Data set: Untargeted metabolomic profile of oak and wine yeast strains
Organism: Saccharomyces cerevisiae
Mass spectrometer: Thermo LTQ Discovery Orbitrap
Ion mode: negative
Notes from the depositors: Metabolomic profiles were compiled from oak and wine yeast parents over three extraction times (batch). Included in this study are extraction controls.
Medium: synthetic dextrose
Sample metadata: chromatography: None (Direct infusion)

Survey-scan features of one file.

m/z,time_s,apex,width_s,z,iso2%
196.932,11,4.2e4,5,-,-
657.009,11,7.2e4,3,-,-
199.170,11,5.2e4,10,-,-
88.041,11,4.8e4,11,-,-
233.883,11,4.2e4,6,-,-
164.209,11,4.2e4,4,-,-
194.937,12,7.2e5,6,-,-
656.522,12,3.5e5,3,-,-
71.014,12,2.6e5,18,-,-
504.729,12,1.2e5,6,-,-
206.937,12,1.1e5,9,-,-
164.118,12,9.5e4,7,-,-
164.079,12,9.3e4,4,-,-
164.063,12,7.3e4,5,-,-
404.044,12,4.8e4,4,-,-
178.963,12,4.5e4,7,-,-
118.942,12,3.8e4,3,-,-
81.643,12,3.4e4,10,-,-
656.601,12,5.1e5,8,-,-
656.456,12,4.2e5,5,-,-
119.035,12,1.9e5,15,-,-
164.145,12,9.8e4,4,-,-
254.958,12,9.2e4,9,-,-
72.950,12,5.4e4,15,-,-
72.961,12,5.3e4,11,-,-
72.952,12,5.3e4,5,-,-
434.928,12,4.4e4,7,-,-
277.023,12,7.1e5,6,1,5
96.970,12,6.6e5,13,-,-
656.489,12,3.5e5,5,-,-
314.979,12,2.6e5,10,-,-
495.042,12,2.6e5,11,-,-
450.902,12,2.1e5,7,-,-
326.567,12,1.8e5,5,-,-
78.959,12,1.5e5,13,-,-
270.839,12,1.3e5,8,-,-
164.131,12,9.0e4,9,-,-
272.056,12,8.7e4,6,-,-
164.102,12,8.0e4,8,-,-
406.763,12,6.7e4,5,-,-
254.865,12,5.2e4,7,-,-
699.707,12,4.2e4,2,-,-
281.969,12,3.5e4,4,-,-
656.371,13,2.6e5,4,-,-
164.088,13,1.1e5,5,-,-
72.928,13,7.6e4,2,-,-
679.579,13,6.4e4,3,-,-
130.088,13,4.6e4,13,-,-
656.061,13,2.4e5,2,-,-
655.952,13,1.6e5,4,-,-
164.067,13,9.2e4,2,-,-
656.323,14,3.2e5,3,-,-
397.075,14,6.3e4,10,-,-
232.902,14,6.3e4,14,-,-
390.789,14,2.8e4,3,-,-
179.056,14,6.1e5,15,-,-
656.562,14,5.0e5,3,-,-
277.033,14,4.8e5,7,-,-
146.046,14,3.7e5,10,-,-
232.893,14,3.2e5,9,-,-
134.916,14,2.1e5,11,-,-
174.089,14,1.4e5,14,-,-
143.035,14,1.3e5,16,-,-
168.991,14,1.2e5,9,-,-
164.154,14,1.2e5,4,-,-
164.136,14,8.5e4,9,-,-
532.997,14,4.3e4,5,-,-
111.009,14,4.1e4,6,-,-
224.957,14,3.9e4,3,-,-
656.717,15,3.9e5,2,-,-
656.530,15,3.7e5,2,-,-
359.119,15,3.0e5,7,-,-
325.125,15,1.3e5,4,-,-
132.030,15,1.1e5,5,-,-
338.988,15,1.1e5,7,-,-
194.947,15,9.4e4,10,-,-
164.149,15,8.9e4,10,-,-
164.184,15,8.8e4,3,-,-
217.012,15,8.7e4,9,-,-
352.935,15,7.8e4,8,-,-
72.965,15,7.5e4,4,-,-
72.952,15,6.9e4,8,-,-
72.956,15,5.7e4,8,-,-
72.967,15,4.9e4,2,-,-
270.849,15,4.7e4,9,-,-
293.180,15,4.1e4,9,-,-
254.968,15,4.0e4,8,-,-
319.925,15,3.5e4,5,-,-
395.247,15,3.3e4,2,-,-
75.009,15,2.6e4,5,-,-
656.696,15,3.5e5,3,-,-
164.169,15,1.5e5,4,-,-
72.962,15,1.1e5,2,-,-
164.175,15,8.6e4,11,-,-
164.142,15,7.5e4,6,-,-
72.977,15,6.6e4,2,-,-
72.958,15,5.8e4,7,-,-
131.035,15,5.7e4,12,-,-
354.151,15,5.5e4,3,-,-
229.012,15,5.2e4,5,-,-
72.981,15,5.1e4,3,-,-
184.002,15,5.1e4,11,-,-
72.971,15,4.7e4,5,-,-
244.893,15,4.3e4,12,-,-
129.020,15,3.0e4,6,-,-
73.002,15,2.4e4,2,-,-
656.901,16,2.8e5,3,-,-
656.828,16,2.6e5,4,-,-
156.991,16,1.1e5,10,-,-
657.133,16,1.0e5,2,-,-
164.225,16,9.3e4,2,-,-
164.208,16,8.3e4,2,-,-
164.246,16,6.8e4,6,-,-
72.995,16,5.5e4,2,-,-
72.981,16,5.5e4,2,-,-
164.204,16,4.8e4,4,-,-
72.985,16,4.7e4,7,-,-
308.795,16,4.6e4,8,-,-
337.055,16,4.2e4,8,-,-
73.030,16,4.1e4,11,-,-
115.040,16,3.8e4,12,-,-
145.062,16,3.7e5,15,-,-
656.940,16,1.7e5,6,-,-
164.126,16,9.8e4,8,-,-
72.963,16,7.2e4,5,-,-
72.946,16,6.2e4,9,-,-
72.943,16,6.0e4,9,-,-
72.967,16,6.0e4,11,-,-
154.062,16,4.7e4,5,-,-
699.716,16,4.1e4,6,-,-
183.018,16,3.8e4,5,-,-
206.947,16,3.1e4,3,-,-
164.159,17,9.9e4,11,-,-
164.198,17,5.5e4,9,-,-
72.983,17,4.9e4,4,-,-
360.123,17,3.9e4,5,-,-
173.093,17,3.0e4,2,-,-
199.001,17,2.9e4,7,-,-
655.756,17,1.4e5,2,-,-
158.970,17,8.2e4,10,-,-
376.944,17,5.0e4,12,-,-
356.995,17,3.2e4,5,-,-
367.105,18,4.4e5,7,1,-
656.184,18,1.3e5,4,-,-
366.109,18,9.9e4,8,-,-
170.970,18,2.8e4,5,-,-
656.405,18,3.5e5,4,-,-
326.569,18,1.8e5,2,-,-
656.069,18,1.5e5,4,-,-
326.558,18,7.8e4,4,-,-
72.959,18,5.0e4,11,-,-
307.084,18,4.5e4,6,-,-
87.314,18,3.4e4,14,-,-
131.083,19,1.7e5,20,-,-
195.693,19,5.4e4,6,-,-
118.051,19,4.6e4,3,-,-
115.077,19,2.8e4,4,-,-
656.545,19,2.4e5,4,-,-
655.831,19,1.2e5,5,-,-
164.120,19,9.6e4,3,-,-
173.105,19,9.6e4,14,-,-
72.918,19,5.1e4,5,-,-
190.883,19,4.9e4,7,-,-
164.203,19,4.2e4,3,-,-
485.915,19,4.1e4,2,-,-
656.202,20,4.0e5,6,-,-
656.255,20,2.9e5,6,-,-
655.959,20,8.8e4,5,-,-
164.070,20,8.5e4,7,-,-
72.928,20,6.7e4,5,-,-
261.002,20,3.3e4,4,-,-
234.872,20,3.2e4,7,-,-
131.035,20,3.0e4,3,-,-
656.745,20,2.3e5,3,-,-
164.183,20,8.6e4,3,-,-
72.956,20,7.5e4,4,-,-
73.030,20,6.7e4,6,-,-
72.944,20,6.6e4,3,-,-
164.123,20,6.4e4,4,-,-
72.969,20,4.7e4,12,-,-
72.994,20,2.7e4,4,-,-
656.652,21,3.5e5,7,-,-
657.012,21,1.0e5,2,-,-
164.193,21,9.9e4,3,-,-
164.109,21,9.0e4,7,-,-
164.138,21,8.1e4,4,-,-
238.859,21,7.8e4,9,-,-
657.036,21,7.1e4,5,-,-
72.947,21,6.7e4,14,-,-
72.975,21,6.5e4,3,-,-
272.828,21,5.4e4,12,-,-
232.929,21,5.1e4,10,-,-
72.974,21,5.0e4,12,-,-
164.178,21,4.9e4,4,-,-
72.963,21,4.8e4,4,-,-
679.534,21,4.5e4,5,-,-
190.892,21,4.0e4,4,-,-
656.042,21,1.9e5,4,-,-
116.960,21,9.0e4,9,-,-
164.075,21,6.3e4,4,-,-
